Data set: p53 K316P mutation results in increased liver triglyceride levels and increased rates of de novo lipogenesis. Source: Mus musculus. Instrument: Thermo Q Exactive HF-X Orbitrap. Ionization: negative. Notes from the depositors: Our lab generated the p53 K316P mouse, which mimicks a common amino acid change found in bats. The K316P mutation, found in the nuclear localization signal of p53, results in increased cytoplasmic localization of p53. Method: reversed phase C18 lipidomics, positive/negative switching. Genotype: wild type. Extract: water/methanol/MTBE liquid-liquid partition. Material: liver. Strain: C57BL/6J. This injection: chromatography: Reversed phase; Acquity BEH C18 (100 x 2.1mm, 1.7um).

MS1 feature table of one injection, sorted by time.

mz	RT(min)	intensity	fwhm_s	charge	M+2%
249.9784	16.13	1.2e5	10	-	-
485.0044	16.13	1.0e5	22	-	-
459.0066	16.13	9.8e4	10	-	-
426.9828	16.13	8.4e4	13	-	-
213.0145	16.13	7.8e4	10	-	-
1091.7539	16.16	1.9e5	51	-	-
425.2585	16.16	1.8e5	134	-	-
362.9890	16.16	1.1e5	14	-	-
583.0399	16.16	9.8e4	22	-	-
340.2036	16.18	2.7e5	111	-	-
259.0175	16.18	1.4e5	14	-	-
336.9912	16.18	1.1e5	20	-	-
425.0042	16.18	8.3e4	10	-	-
831.6611	16.20	2.2e5	86	-	-
1201.8379	16.20	2.1e5	53	-	-
648.0472	16.20	2.0e5	14	-	-
387.1214	16.20	1.6e5	113	-	-
465.3048	16.20	1.5e5	61	-	-
408.9919	16.20	1.3e5	17	-	-
449.0042	16.20	9.6e4	22	-	-
236.9956	16.20	9.6e4	13	-	-
508.9858	16.20	9.4e4	14	-	-
742.5409	16.23	1.4e6	6	1	12
850.5623	16.23	1.4e6	6	1	-
790.5410	16.23	1.0e6	6	1	21
767.5444	16.23	1.0e6	72	1	-
763.5125	16.23	6.3e5	7	-	-
885.5518	16.23	6.2e5	8	1	-
764.5231	16.23	5.4e5	14	1	-
794.5713	16.23	3.4e5	20	-	-
878.5936	16.23	2.9e5	17	-	-
770.5717	16.23	2.6e5	87	-	-
697.4867	16.23	1.9e5	21	-	-
843.0655	16.23	1.7e5	34	-	-
859.6932	16.23	1.7e5	27	-	-
264.9907	16.23	1.4e5	20	-	-
799.6700	16.23	1.4e5	14	-	-
1425.9789	16.23	1.1e5	10	-	-
1784.6002	16.25	8.7e5	34	1	-
1720.5600	16.25	1.7e5	24	-	-
581.0532	16.25	9.3e4	7	-	-
497.0234	16.25	8.7e4	8	-	-
731.7664	16.27	3.3e5	60	-	-
802.8490	16.27	1.3e5	7	-	-
302.9873	16.27	1.3e5	43	-	-
327.0060	16.27	1.2e5	31	-	-
418.9944	16.30	1.6e5	26	-	-
204.9890	16.30	1.2e5	52	-	-
499.0205	16.32	1.1e5	12	-	-
373.0695	16.32	1.0e5	14	-	-
355.0001	16.32	1.0e5	28	-	-
717.7503	16.35	3.3e5	59	-	-
525.0178	16.35	1.7e5	28	-	-
857.6788	16.35	1.6e5	9	-	-
348.9910	16.35	1.2e5	24	-	-
365.2372	16.35	8.3e4	11	-	-
913.9717	16.37	1.8e5	20	-	-
1469.9464	16.37	1.5e5	17	-	-
672.4708	16.37	1.5e5	65	-	-
956.0190	16.37	1.4e5	31	-	-
1779.2046	16.37	1.4e5	11	-	-
300.9916	16.37	1.3e5	13	-	-
963.6343	16.40	4.7e5	17	-	-
898.1057	16.40	3.9e5	70	-	-
302.2065	16.40	3.0e5	14	-	-
354.2043	16.40	1.2e5	23	-	-
432.9920	16.40	1.1e5	10	-	-
378.9817	16.40	8.8e4	10	-	-
309.1745	16.42	7.7e5	168	-	-
218.7154	16.42	2.1e5	23	-	-
569.0236	16.42	1.7e5	28	-	-
694.6371	16.42	1.5e5	20	-	-
1421.9503	16.42	1.3e5	10	-	-
1325.1159	16.42	1.3e5	12	-	-
435.0069	16.42	1.3e5	60	-	-
834.5295	16.44	3.8e5	112	-	-
1265.9810	16.44	1.4e5	27	-	-
249.9783	16.44	1.2e5	11	-	-
382.9946	16.44	9.4e4	14	-	-
864.5340	16.47	1.9e5	14	-	-
523.0015	16.47	1.6e5	23	-	-
587.0143	16.47	1.2e5	9	-	-
370.9944	16.47	1.1e5	7	-	-
367.0191	16.47	1.1e5	14	-	-
745.7820	16.49	2.9e5	82	1	-
420.9919	16.49	1.0e5	20	-	-
381.2322	16.51	2.9e5	65	-	-
927.9881	16.51	2.0e5	57	-	-
216.9892	16.51	1.4e5	32	-	-
998.0640	16.51	1.3e5	11	-	-
1786.6110	16.54	7.2e5	57	-	-
1290.1521	16.54	6.3e5	7	1	56
788.8325	16.54	1.8e5	57	-	-
845.0740	16.54	1.8e5	53	-	-
408.9918	16.54	1.5e5	23	-	-
496.0998	16.54	1.3e5	9	-	-
280.9844	16.54	9.7e4	17	-	-
218.7206	16.56	2.6e5	21	-	-
405.0165	16.56	1.9e5	17	-	-
455.0138	16.56	1.9e5	33	-	-
310.1779	16.56	1.8e5	48	-	-
464.9979	16.56	1.3e5	13	-	-
469.0294	16.56	1.2e5	7	-	-
387.0253	16.56	1.1e5	9	-	-
493.0107	16.56	1.1e5	11	-	-
862.6053	16.59	4.9e5	17	-	-
312.9192	16.59	2.2e5	67	-	-
248.9606	16.59	1.5e5	20	-	-
268.9854	16.59	1.4e5	31	-	-
708.6523	16.61	1.6e5	86	-	-
358.9949	16.61	1.5e5	20	-	-
350.9889	16.61	1.5e5	49	-	-
292.9843	16.61	1.2e5	10	-	-
490.9954	16.63	1.5e5	32	-	-
447.0078	16.63	1.4e5	11	-	-
298.9938	16.63	1.2e5	19	-	-
863.6140	16.66	1.8e5	26	-	-
1824.2406	16.66	1.8e5	72	-	-
714.5094	16.66	1.3e5	13	-	-
416.9980	16.66	1.1e5	9	-	-
1471.9598	16.66	1.0e5	11	-	-
774.8167	16.68	2.2e5	71	-	-
306.9997	16.68	1.4e5	30	-	-
852.5740	16.68	1.3e5	13	-	-
792.5524	16.68	1.0e5	9	-	-
525.0176	16.70	1.7e5	16	-	-
235.9260	16.70	1.4e5	13	-	-
415.0014	16.70	1.4e5	23	-	-
379.0006	16.70	1.3e5	26	-	-
469.2844	16.70	1.2e5	61	-	-
400.9858	16.70	1.2e5	11	-	-
811.5338	16.73	3.0e5	123	-	-
318.9822	16.73	1.4e5	9	-	-
1769.1845	16.73	1.3e5	11	-	-
529.3063	16.73	1.3e5	37	-	-
322.9933	16.73	1.1e5	21	-	-
497.0238	16.73	9.8e4	10	-	-
759.7976	16.75	3.7e5	73	-	-
1475.9933	16.75	2.0e5	39	-	-
1721.5714	16.75	1.7e5	9	-	-
453.0175	16.75	1.1e5	11	-	-
204.9892	16.78	1.3e5	13	-	-
1765.9488	16.78	1.2e5	12	-	-
815.8612	16.80	2.7e5	70	-	-
862.6325	16.80	2.7e5	20	-	-
970.0334	16.80	2.4e5	42	-	-
673.4823	16.80	2.0e5	117	-	-
466.9943	16.80	1.2e5	17	-	-
1798.2200	16.82	4.6e5	104	1	-
1851.6490	16.82	1.9e5	19	-	-
984.0527	16.82	1.7e5	9	-	-
242.9864	16.82	1.7e5	57	-	-
831.6612	16.82	1.5e5	16	-	-
264.9907	16.82	1.4e5	23	-	-
942.0025	16.82	1.4e5	20	-	-
871.9245	16.82	1.3e5	14	-	-
431.0133	16.82	1.1e5	17	-	-
773.8137	16.85	3.3e5	77	-	-
801.8446	16.85	2.8e5	83	-	-
669.4585	16.85	2.0e5	124	-	-
863.5293	16.87	4.9e5	20	-	-
294.1829	16.87	2.8e5	175	-	-
1324.1132	16.87	1.9e5	10	1	-
816.8649	16.87	1.7e5	48	-	-
1473.9789	16.87	1.7e5	10	-	-
1696.2196	16.87	1.6e5	25	-	-
316.9842	16.87	1.5e5	59	-	-
505.0110	16.87	1.5e5	39	-	-
1797.2163	16.90	7.6e5	126	-	-
1452.9963	16.90	1.9e5	34	-	-
843.0650	16.90	1.5e5	80	-	-
297.2438	16.90	1.3e5	26	-	-
411.0069	16.90	1.0e5	12	-	-
1787.6200	16.92	7.0e5	40	1	41
943.0055	16.92	2.1e5	10	-	-
1365.9757	16.92	2.0e5	46	-	-
694.6372	16.92	1.7e5	26	-	-
956.0186	16.92	1.6e5	42	-	-
1228.8318	16.92	1.4e5	29	-	-
305.0028	16.92	1.3e5	27	-	-
495.0072	16.92	1.2e5	20	-	-
454.9951	16.92	1.1e5	12	-	-
322.9937	16.92	1.1e5	20	-	-
377.0862	16.92	1.1e5	19	-	-
857.9087	16.95	2.0e5	46	-	-
537.0179	16.95	1.3e5	19	-	-
314.9873	16.95	1.3e5	6	-	-
278.9870	16.95	1.2e5	23	-	-
451.0192	16.95	1.2e5	10	-	-
337.2059	16.97	3.7e5	169	-	-
581.5272	16.97	2.0e5	63	-	-
971.0370	16.97	1.9e5	50	-	-
218.7234	16.97	1.5e5	7	-	-
358.9949	16.97	1.2e5	40	-	-
609.5585	16.99	1.7e5	120	-	-
487.0202	16.99	1.6e5	30	-	-
447.0077	16.99	1.3e5	12	-	-
1769.1819	16.99	1.1e5	13	-	-
310.1779	16.99	1.0e5	17	-	-
218.9881	16.99	9.0e4	10	-	-
862.5861	17.02	4.1e5	14	-	-
829.8772	17.02	2.5e5	45	-	-
1392.1768	17.02	1.7e5	46	-	-
523.0012	17.02	1.5e5	26	-	-
313.0482	17.02	1.2e5	26	-	-
323.0138	17.02	9.6e4	7	-	-
392.9970	17.02	9.0e4	10	-	-
301.0093	17.02	7.8e4	10	-	-
1358.2158	17.04	6.6e5	8	1	65
1349.1883	17.04	4.1e5	7	-	-
787.8295	17.04	3.0e5	46	-	-
1348.1863	17.04	3.0e5	7	-	-
844.8963	17.04	1.5e5	26	-	-
957.0211	17.04	1.4e5	14	-	-
370.9947	17.04	1.1e5	14	-	-
325.1847	17.06	1.4e6	190	-	-
468.9919	17.06	8.9e4	10	-	-
863.5480	17.09	4.1e5	13	-	-
218.7227	17.09	2.7e5	53	-	-
236.9959	17.09	1.1e5	12	-	-
437.0040	17.09	8.3e4	12	-	-
1796.2129	17.11	7.9e5	104	-	-
333.1358	17.11	1.5e5	155	-	-
373.0108	17.11	1.0e5	11	-	-
1824.2433	17.14	1.6e5	13	-	-
405.0166	17.14	1.4e5	19	-	-
774.8167	17.14	1.4e5	10	-	-
361.0103	17.14	9.5e4	9	-	-
1853.6675	17.16	7.8e5	29	1	-
863.6119	17.16	2.2e5	14	-	-
1393.1791	17.16	1.9e5	40	-	-
1476.9966	17.16	1.5e5	10	-	-
415.0012	17.16	1.5e5	20	-	-
694.6361	17.16	1.3e5	10	-	-
1473.9792	17.16	1.3e5	16	-	-
356.9979	17.16	9.8e4	37	-	-
742.5405	17.19	1.2e6	6	1	-
790.5410	17.19	8.6e5	6	1	-
885.5515	17.19	7.1e5	6	1	-
854.5932	17.19	5.8e5	14	1	-
738.5096	17.19	4.8e5	7	-	-
768.5516	17.19	2.8e5	10	-	-
525.0178	17.19	2.4e5	36	-	-
794.5716	17.19	2.1e5	24	-	-
1201.8388	17.19	2.1e5	23	-	-
765.5274	17.19	1.7e5	22	-	-
327.0058	17.19	1.2e5	23	-	-
439.0012	17.19	1.1e5	19	-	-
485.0042	17.19	1.0e5	16	-	-
355.0198	17.19	7.5e4	13	-	-
312.1724	17.21	2.7e5	30	-	-
1135.7561	17.21	1.9e5	14	-	-
354.2041	17.21	1.1e5	13	-	-
466.9943	17.21	1.0e5	16	-	-
420.9908	17.21	1.0e5	12	-	-
1852.6631	17.23	5.1e5	25	-	-
862.5840	17.23	3.7e5	10	-	-
830.8805	17.23	1.4e5	29	-	-
360.9908	17.23	1.2e5	13	-	-
898.6071	17.26	2.7e5	59	-	-
1855.6694	17.26	2.7e5	29	-	-
864.5317	17.26	2.0e5	10	-	-
788.8320	17.26	1.6e5	24	-	-
469.2846	17.26	1.3e5	34	-	-
1228.8309	17.26	1.0e5	10	-	-
341.0039	17.28	1.3e5	61	-	-
1819.1984	17.28	1.3e5	17	-	-
386.9883	17.28	1.1e5	12	-	-
367.0187	17.28	9.1e4	38	-	-
871.9241	17.31	1.9e5	31	-	-
304.9837	17.31	1.8e5	69	-	-
998.0652	17.31	1.6e5	10	-	-
859.6923	17.31	1.3e5	20	-	-
388.9853	17.31	8.4e4	13	-	-
1393.1815	17.33	1.7e5	9	-	-
708.6527	17.33	1.6e5	29	-	-
473.0043	17.33	1.5e5	43	-	-
1790.6340	17.33	1.4e5	15	-	-
376.9856	17.33	1.3e5	15	-	-
418.9940	17.33	1.2e5	9	-	-
489.0165	17.33	9.8e4	13	-	-
249.9783	17.33	9.4e4	13	-	-
1825.2467	17.36	2.0e5	29	-	-
843.8933	17.36	1.9e5	76	-	-
387.1211	17.36	1.9e5	20	-	-
609.5582	17.36	1.6e5	18	-	-
490.9952	17.36	1.5e5	22	-	-
332.9979	17.36	1.5e5	213	-	-
259.0172	17.36	9.4e4	23	-	-
963.1333	17.38	3.6e5	76	1	-
350.9888	17.38	1.4e5	30	-	-
889.6031	17.38	1.1e5	14	-	-
373.0107	17.38	9.7e4	14	-	-
452.9979	17.40	1.5e5	22	-	-
1265.9817	17.40	1.3e5	42	-	-
296.9967	17.40	1.3e5	24	-	-
375.0065	17.40	1.0e5	36	-	-
1394.2519	17.43	3.6e5	8	1	69
461.0039	17.43	1.4e5	18	-	-
885.9403	17.43	1.4e5	14	-	-
298.0720	17.43	1.3e5	24	-	-
313.0480	17.43	1.2e5	43	-	-
413.0044	17.43	1.1e5	10	-	-
1801.1219	17.45	3.5e5	23	-	-
1665.9564	17.45	2.1e5	100	-	-
977.6520	17.45	1.5e5	14	-	-
347.0127	17.45	8.1e4	11	-	-
297.2436	17.45	7.7e4	8	-	-
864.5412	17.47	1.7e5	16	-	-
341.0039	17.47	1.2e5	8	-	-
338.9880	17.47	1.1e5	28	-	-
863.5066	17.50	4.0e5	15	-	-
630.0432	17.50	1.1e5	11	-	-
331.0004	17.50	1.0e5	8	-	-
298.9935	17.50	9.6e4	13	-	-
863.6099	17.52	2.0e5	16	-	-
283.2645	17.52	1.5e5	13	-	-
878.5935	17.52	1.5e5	10	-	-
1765.9488	17.52	1.4e5	10	-	-
437.0229	17.54	1.1e5	7	-	-
520.9111	17.57	2.7e5	18	-	-
588.8988	17.57	2.5e5	18	-	-
656.8867	17.57	1.4e5	16	-	-
302.2060	17.61	2.2e5	19	-	-
680.0362	17.61	1.6e5	30	-	-
452.9235	17.61	1.5e5	39	-	-
964.6401	17.61	1.2e5	7	-	-
248.9607	17.61	1.2e5	12	-	-
216.9892	17.61	7.6e4	15	-	-
268.9858	17.63	1.1e5	7	-	-
306.9997	17.63	1.1e5	37	-	-
724.8746	17.65	1.2e5	12	-	-
387.1210	17.65	1.1e5	24	-	-
231.9317	17.65	1.0e5	9	-	-
1216.8311	17.68	1.4e5	19	-	-
384.9360	17.68	1.3e5	27	-	-
467.0138	17.68	9.7e4	13	-	-
346.9943	17.72	1.0e5	13	-	-
863.6285	17.74	1.3e5	8	-	-
862.5377	17.74	1.3e5	34	-	-
316.9482	17.76	1.9e5	32	-	-
452.0370	17.76	1.5e5	40	-	-
864.5363	17.78	1.7e5	13	-	-
401.0042	17.78	7.9e4	12	-	-
332.9977	17.80	9.9e4	14	-	-
236.9956	17.80	9.6e4	15	-	-
459.0266	17.80	8.5e4	9	-	-
218.7184	17.82	3.3e5	8	-	-
1135.7556	17.82	1.6e5	5	-	-
862.6265	17.84	3.9e5	25	-	-
266.9866	17.84	1.0e5	19	-	-
669.0522	17.87	1.4e5	99	-	-
244.9846	17.87	7.1e4	7	-	-
314.9873	17.88	1.2e5	57	-	-
331.0219	17.92	1.3e5	19	-	-
304.9838	17.92	1.2e5	16	-	-
283.0010	17.92	8.7e4	20	-	-
862.5606	17.94	1.2e5	13	-	-
258.0253	17.94	1.2e5	9	-	-
423.0077	17.94	9.4e4	6	-	-
802.5625	17.96	8.6e5	10	1	-
248.9958	17.96	9.3e4	11	-	-
660.9896	17.96	8.4e4	24	-	-
361.0095	17.96	8.2e4	12	-	-
242.9862	17.96	7.7e4	17	-	-
863.6121	17.99	1.7e5	17	-	-
391.0006	17.99	9.3e4	11	-	-
370.9943	17.99	8.0e4	8	-	-
864.5108	18.01	1.1e5	10	-	-
305.0226	18.03	1.0e5	10	-	-
228.9459	18.03	9.9e4	16	-	-
266.9865	18.05	1.3e5	19	-	-
218.7213	18.07	3.1e5	12	-	-
235.9259	18.07	2.8e5	8	-	-
284.0201	18.07	1.1e5	15	-	-
297.2436	18.07	8.2e4	7	-	-
683.0438	18.09	1.1e5	22	-	-
1075.0738	18.11	1.2e5	46	-	-
219.8453	18.11	1.1e5	7	-	-
1216.8297	18.13	1.4e5	16	-	-
302.2184	18.15	2.0e5	10	-	-
861.6133	18.15	1.3e5	18	-	-
863.6289	18.15	1.2e5	16	-	-
1228.8300	18.15	1.1e5	6	-	-
258.0205	18.17	1.4e5	10	-	-
579.0512	18.18	9.8e4	12	-	-
452.0368	18.22	1.5e5	36	-	-
1217.8316	18.22	9.5e4	10	-	-
218.7227	18.24	2.1e5	10	-	-
1765.9490	18.24	1.3e5	10	-	-
630.0432	18.24	9.6e4	13	-	-
302.0304	18.26	1.2e5	25	-	-
850.5632	18.28	1.6e5	7	-	-
862.6320	18.30	3.3e5	18	-	-
219.8452	18.30	1.4e5	68	-	-
894.0449	18.30	1.2e5	36	-	-
498.0428	18.30	1.1e5	12	-	-
1185.8345	18.34	1.5e5	27	-	-
864.5214	18.34	1.5e5	13	-	-
218.7161	18.37	1.7e5	20	-	-
